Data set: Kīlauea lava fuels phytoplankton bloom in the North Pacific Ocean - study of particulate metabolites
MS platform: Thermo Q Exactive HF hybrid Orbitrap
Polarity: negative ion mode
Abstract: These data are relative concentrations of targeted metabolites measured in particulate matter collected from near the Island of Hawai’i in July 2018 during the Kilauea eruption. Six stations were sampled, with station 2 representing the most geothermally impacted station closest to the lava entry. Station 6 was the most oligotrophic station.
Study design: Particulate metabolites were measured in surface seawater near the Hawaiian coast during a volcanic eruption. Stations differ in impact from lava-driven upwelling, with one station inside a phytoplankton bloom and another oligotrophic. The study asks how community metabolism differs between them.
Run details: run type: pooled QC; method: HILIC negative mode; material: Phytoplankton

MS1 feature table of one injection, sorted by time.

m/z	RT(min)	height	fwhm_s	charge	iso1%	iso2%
61.017	11.83	1.1e5	19	-	-	-
60.966	11.83	1.0e5	14	-	-	-
138.019	11.85	6.6e4	34	-	-	-
61.010	11.88	1.1e5	27	-	-	-
104.034	11.88	6.7e4	9	-	-	-
146.045	11.88	5.4e4	7	-	-	-
83.024	11.90	2.5e5	6	-	-	-
168.836	11.90	8.2e4	10	-	-	-
140.965	11.91	9.0e4	32	-	-	-
129.055	11.93	5.5e4	13	-	-	-
74.024	11.94	2.8e5	8	-	-	-
174.889	11.96	3.1e5	10	-	-	-
87.008	11.96	7.4e4	10	-	-	-
84.008	11.96	6.8e4	25	-	-	-
112.985	11.96	5.7e4	15	-	-	-
118.040	11.97	1.3e5	12	-	-	-
135.982	11.97	5.1e4	22	-	-	-
60.957	11.99	1.4e5	24	-	-	-
103.039	12.00	7.1e4	37	-	-	-
136.957	12.00	6.7e4	13	-	-	-
96.953	12.02	1.0e5	33	-	-	-
157.000	12.02	7.2e4	8	-	-	-
228.070	12.02	7.0e4	15	-	-	-
126.903	12.04	6.0e4	19	-	-	-
92.049	12.05	1.6e5	63	-	-	-
168.916	12.05	8.1e4	22	-	-	-
135.944	12.07	2.0e5	33	-	-	-
83.024	12.08	3.1e5	4	-	-	-
109.040	12.08	1.9e5	12	-	-	-
145.051	12.08	1.5e5	9	-	-	-
92.024	12.08	1.1e5	6	-	-	-
91.021	12.08	1.1e5	12	-	-	-
227.703	12.08	9.7e4	23	-	-	-
60.979	12.08	7.9e4	14	-	-	-
82.029	12.08	5.9e4	6	-	-	-
312.897	12.08	5.4e4	5	-	-	-
391.022	12.10	1.5e5	11	-	-	-
214.080	12.11	2.0e5	55	-	-	-
139.032	12.11	1.6e5	11	-	-	-
60.957	12.11	1.5e5	23	-	-	-
61.004	12.11	7.6e4	14	-	-	-
176.956	12.11	6.4e4	27	-	-	-
94.963	12.11	6.3e4	7	-	-	-
174.941	12.13	8.1e4	27	-	-	-
350.045	12.13	6.2e4	8	-	-	-
239.113	12.14	4.1e4	10	-	-	-
60.869	12.16	3.2e5	10	-	-	-
352.045	12.16	2.2e5	12	-	-	-
267.072	12.16	7.8e4	11	-	-	-
170.913	12.16	5.6e4	12	-	-	-
178.945	12.16	4.6e4	8	-	-	-
158.008	12.17	2.3e5	156	-	-	-
131.082	12.17	9.8e4	8	-	-	-
111.926	12.17	7.0e4	15	-	-	-
138.019	12.17	6.8e4	18	-	-	-
133.017	12.19	4.9e4	13	-	-	-
61.027	12.20	1.4e5	18	-	-	-
112.985	12.20	5.5e4	4	-	-	-
188.056	12.22	2.8e5	9	-	-	-
101.060	12.22	1.3e5	18	-	-	-
117.018	12.23	7.1e4	17	-	-	-
111.019	12.23	5.4e4	17	-	-	-
212.873	12.23	5.2e4	11	-	-	-
61.027	12.25	1.6e5	12	-	-	-
61.036	12.25	1.4e5	22	-	-	-
157.997	12.25	6.4e4	19	-	-	-
161.045	12.25	5.5e4	7	-	-	-
227.699	12.28	1.2e5	19	-	-	-
199.170	12.28	4.8e4	6	-	-	-
60.869	12.31	3.0e5	5	-	-	-
203.992	12.31	2.9e5	8	-	-	-
154.947	12.31	2.0e5	9	-	-	-
315.069	12.31	1.2e5	6	-	-	-
78.966	12.31	9.3e4	5	-	-	-
61.010	12.31	7.9e4	19	-	-	-
246.014	12.31	7.1e4	6	-	-	-
98.024	12.31	6.5e4	36	-	-	-
194.996	12.33	2.3e5	9	-	-	-
202.003	12.33	2.1e5	8	-	-	-
205.989	12.33	1.7e5	7	-	-	-
254.882	12.33	1.5e5	6	-	-	-
170.996	12.33	1.3e5	14	-	-	-
252.884	12.33	1.2e5	13	-	-	-
115.039	12.33	9.5e4	24	-	-	-
302.007	12.33	9.0e4	8	-	-	-
211.282	12.33	4.4e4	6	-	-	-
335.099	12.34	2.5e5	6	-	-	-
107.035	12.34	2.3e5	4	-	-	-
244.016	12.34	2.0e5	9	-	-	-
214.021	12.34	1.4e5	7	-	-	-
60.967	12.36	1.1e5	30	-	-	-
138.019	12.36	7.9e4	8	-	-	-
103.039	12.39	7.7e4	15	-	-	-
214.080	12.40	1.9e5	20	-	-	-
61.017	12.40	1.2e5	10	-	-	-
168.924	12.40	6.2e4	34	-	-	-
117.018	12.40	6.2e4	6	-	-	-
250.963	12.40	5.2e4	8	-	-	-
138.859	12.43	5.4e4	9	-	-	-
171.138	12.45	7.1e4	7	-	-	-
114.935	12.46	3.3e5	32	-	-	-
341.109	12.46	2.1e5	8	-	-	-
433.076	12.46	1.1e5	7	-	-	-
135.982	12.46	8.9e4	74	-	-	-
374.116	12.46	7.0e4	5	-	-	-
391.123	12.48	2.8e5	11	-	-	-
117.040	12.48	2.3e5	78	-	-	-
388.123	12.48	1.2e5	6	-	-	-
435.074	12.48	1.1e5	9	-	-	-
355.154	12.48	9.0e4	7	-	-	-
411.096	12.48	7.4e4	7	-	-	-
433.109	12.48	6.0e4	9	-	-	-
375.119	12.49	3.4e5	10	-	-	-
399.155	12.49	1.5e5	10	-	-	-
89.023	12.49	1.0e5	39	-	-	-
377.086	12.49	6.6e4	8	-	-	-
162.976	12.49	5.3e4	10	-	-	-
169.833	12.51	8.4e4	12	-	-	-
167.836	12.51	7.9e4	15	-	-	-
222.970	12.51	5.1e4	7	-	-	-
109.040	12.53	3.5e5	4	-	-	-
132.056	12.53	2.7e5	7	-	-	-
91.029	12.53	2.1e5	7	-	-	-
92.024	12.53	1.7e5	6	-	-	-
60.947	12.53	1.6e5	40	-	-	-
120.056	12.53	1.5e5	14	-	-	-
68.013	12.53	1.4e5	5	-	-	-
121.051	12.53	1.1e5	16	-	-	-
118.040	12.53	1.0e5	9	-	-	-
133.051	12.53	9.7e4	9	-	-	-
105.045	12.53	7.8e4	6	-	-	-
98.024	12.53	7.2e4	11	-	-	-
228.070	12.53	6.9e4	15	-	-	-
96.953	12.54	7.6e4	10	-	-	-
114.919	12.54	7.0e4	4	-	-	-
60.869	12.56	3.1e5	8	-	-	-
135.944	12.59	2.8e5	31	-	-	-
429.126	12.59	1.3e5	8	-	-	-
174.940	12.59	6.9e4	20	-	-	-
237.062	12.60	5.8e4	6	-	-	-
172.010	12.62	1.8e5	6	-	-	-
61.002	12.62	1.5e5	11	-	-	-
88.039	12.62	1.3e5	8	-	-	-
227.698	12.62	1.1e5	31	-	-	-
311.898	12.62	6.8e4	12	-	-	-
239.113	12.62	4.3e4	9	-	-	-
131.034	12.63	1.6e5	13	-	-	-
218.970	12.63	6.4e4	12	-	-	-
87.044	12.66	1.9e5	119	-	-	-
249.970	12.66	1.7e5	104	-	-	-
223.798	12.66	6.0e4	6	-	-	-
95.957	12.66	4.9e4	11	-	-	-
161.045	12.68	1.2e5	9	-	-	-
157.997	12.69	8.6e4	29	-	-	-
61.009	12.69	8.3e4	14	-	-	-
87.008	12.69	7.7e4	38	-	-	-
199.170	12.71	5.4e4	7	-	-	-
60.869	12.72	3.5e5	7	-	-	-
227.702	12.72	1.1e5	18	-	-	-
210.938	12.74	7.2e4	24	-	-	-
129.091	12.74	6.9e4	18	-	-	-
103.039	12.76	7.7e4	28	-	-	-
312.897	12.76	6.4e4	9	-	-	-
212.835	12.76	4.8e4	11	-	-	-
107.035	12.77	2.0e5	3	-	-	-
78.958	12.77	9.6e4	28	-	-	-
110.984	12.77	8.8e4	14	-	-	-
171.138	12.77	6.1e4	11	-	-	-
133.017	12.80	6.8e4	17	-	-	-
94.963	12.82	5.7e4	14	-	-	-
114.935	12.83	3.2e5	46	-	-	-
218.970	12.83	6.7e4	10	-	-	-
60.869	12.85	2.7e5	4	-	-	-
61.004	12.85	1.4e5	12	-	-	-
61.009	12.85	1.2e5	17	-	-	-
98.024	12.85	6.6e4	11	-	-	-
76.997	12.85	6.2e4	15	-	-	-
61.017	12.86	1.3e5	11	-	-	-
256.236	12.86	7.1e4	8	-	-	-
310.898	12.88	8.1e4	17	-	-	-
140.965	12.89	8.2e4	40	-	-	-
138.019	12.91	8.9e4	35	-	-	-
208.950	12.92	9.8e4	14	-	-	-
170.996	12.92	6.1e4	19	-	-	-
112.985	12.92	5.8e4	5	-	-	-
127.896	12.94	1.8e5	40	-	-	-
230.955	12.94	7.9e4	8	-	-	-
270.066	12.94	7.8e4	25	-	-	-
60.976	12.94	7.4e4	13	-	-	-
157.000	12.94	6.6e4	8	-	-	-
117.040	12.95	2.1e5	92	-	-	-
95.957	12.95	5.5e4	7	-	-	-
109.040	12.97	1.3e5	7	-	-	-
129.018	12.97	6.5e4	9	-	-	-
214.081	12.98	1.8e5	9	-	-	-
89.023	12.98	5.2e4	8	-	-	-
112.998	13.00	5.0e4	5	-	-	-
115.075	13.02	2.2e5	153	-	-	-
60.957	13.02	1.8e5	80	-	-	-
120.037	13.02	1.4e5	6	-	-	-
